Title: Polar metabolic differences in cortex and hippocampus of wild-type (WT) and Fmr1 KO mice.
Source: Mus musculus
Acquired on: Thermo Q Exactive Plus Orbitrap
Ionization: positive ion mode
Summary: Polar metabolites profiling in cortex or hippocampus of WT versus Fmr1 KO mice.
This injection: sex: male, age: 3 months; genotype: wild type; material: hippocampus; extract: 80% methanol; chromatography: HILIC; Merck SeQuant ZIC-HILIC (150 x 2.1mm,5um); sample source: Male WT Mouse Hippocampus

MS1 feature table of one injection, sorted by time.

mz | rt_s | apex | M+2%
306.058 | 550 | 1.8e5 | -
202.180 | 550 | 1.8e5 | -
225.131 | 550 | 1.5e5 | -
310.113 | 552 | 5.0e5 | -
274.092 | 552 | 4.3e5 | -
168.065 | 552 | 3.4e5 | -
163.112 | 552 | 2.0e5 | -
618.324 | 553 | 5.9e5 | -
215.103 | 553 | 5.5e5 | -
705.939 | 553 | 5.1e5 | -
408.090 | 553 | 4.7e5 | -
422.105 | 553 | 3.4e5 | -
270.100 | 553 | 3.1e5 | -
97.076 | 553 | 3.1e5 | -
843.475 | 553 | 2.9e5 | -
741.126 | 553 | 2.5e5 | -
245.113 | 555 | 7.5e5 | -
292.102 | 555 | 4.6e5 | -
405.009 | 555 | 4.4e5 | -
689.279 | 555 | 2.3e5 | -
198.076 | 555 | 1.8e5 | -
113.000 | 556 | 6.9e5 | -
282.118 | 556 | 4.2e5 | -
96.045 | 556 | 2.8e5 | -
706.511 | 556 | 2.6e5 | -
187.001 | 556 | 2.2e5 | -
297.034 | 556 | 1.8e5 | -
139.988 | 556 | 1.3e5 | -
205.082 | 557 | 5.4e5 | -
615.154 | 557 | 5.2e5 | -
706.225 | 557 | 4.5e5 | -
194.118 | 557 | 2.6e5 | -
759.131 | 557 | 2.6e5 | -
259.092 | 557 | 1.5e5 | -
247.048 | 557 | 1.3e5 | -
185.111 | 559 | 2.2e5 | -
749.108 | 559 | 2.1e5 | -
100.022 | 559 | 2.0e5 | -
705.796 | 559 | 1.6e5 | -
320.110 | 559 | 1.5e5 | -
617.948 | 560 | 9.4e5 | -
617.823 | 560 | 7.1e5 | -
416.071 | 560 | 2.5e5 | -
115.123 | 560 | 2.5e5 | -
193.036 | 560 | 1.7e5 | -
228.232 | 560 | 1.6e5 | -
814.146 | 560 | 1.5e5 | -
618.073 | 562 | 7.7e5 | -
87.092 | 562 | 4.1e5 | -
799.191 | 562 | 3.5e5 | -
798.979 | 562 | 3.3e5 | -
466.062 | 562 | 3.0e5 | -
759.231 | 562 | 2.8e5 | -
171.005 | 562 | 2.6e5 | -
260.053 | 562 | 1.9e5 | -
159.149 | 562 | 1.7e5 | -
319.125 | 562 | 1.1e5 | -
799.085 | 563 | 2.9e5 | -
232.101 | 563 | 2.4e5 | -
127.016 | 563 | 2.1e5 | -
759.180 | 563 | 1.5e5 | -
569.056 | 563 | 1.3e5 | -
194.028 | 563 | 1.3e5 | -
190.107 | 563 | 1.2e5 | -
200.184 | 563 | 1.1e5 | -
617.697 | 565 | 3.0e5 | -
262.103 | 566 | 6.8e5 | -
213.098 | 566 | 6.8e5 | -
148.072 | 566 | 4.7e5 | -
371.036 | 566 | 1.6e5 | -
723.169 | 566 | 1.5e5 | -
191.066 | 567 | 4.2e5 | -
220.004 | 567 | 3.3e5 | -
823.596 | 567 | 2.9e5 | -
175.083 | 567 | 2.7e5 | -
843.700 | 567 | 2.0e5 | -
259.129 | 567 | 1.4e5 | -
271.104 | 569 | 4.1e5 | -
776.155 | 569 | 2.4e5 | -
759.331 | 569 | 1.5e5 | -
631.093 | 569 | 1.4e5 | -
384.115 | 570 | 4.9e5 | -
142.020 | 570 | 1.8e5 | -
187.071 | 570 | 1.5e5 | -
120.966 | 570 | 1.1e5 | -
255.064 | 570 | 1.1e5 | -
330.129 | 572 | 3.4e5 | -
565.084 | 572 | 1.3e5 | -
235.092 | 573 | 7.9e5 | -
305.027 | 573 | 2.2e5 | -
545.987 | 573 | 1.8e5 | -
233.067 | 573 | 1.5e5 | -
843.533 | 573 | 1.4e5 | -
308.073 | 573 | 1.2e5 | -
206.066 | 573 | 1.0e5 | -
823.928 | 573 | 8.9e4 | -
338.076 | 575 | 8.7e5 | -
424.064 | 575 | 4.6e5 | -
299.970 | 575 | 2.4e5 | -
799.243 | 575 | 1.6e5 | -
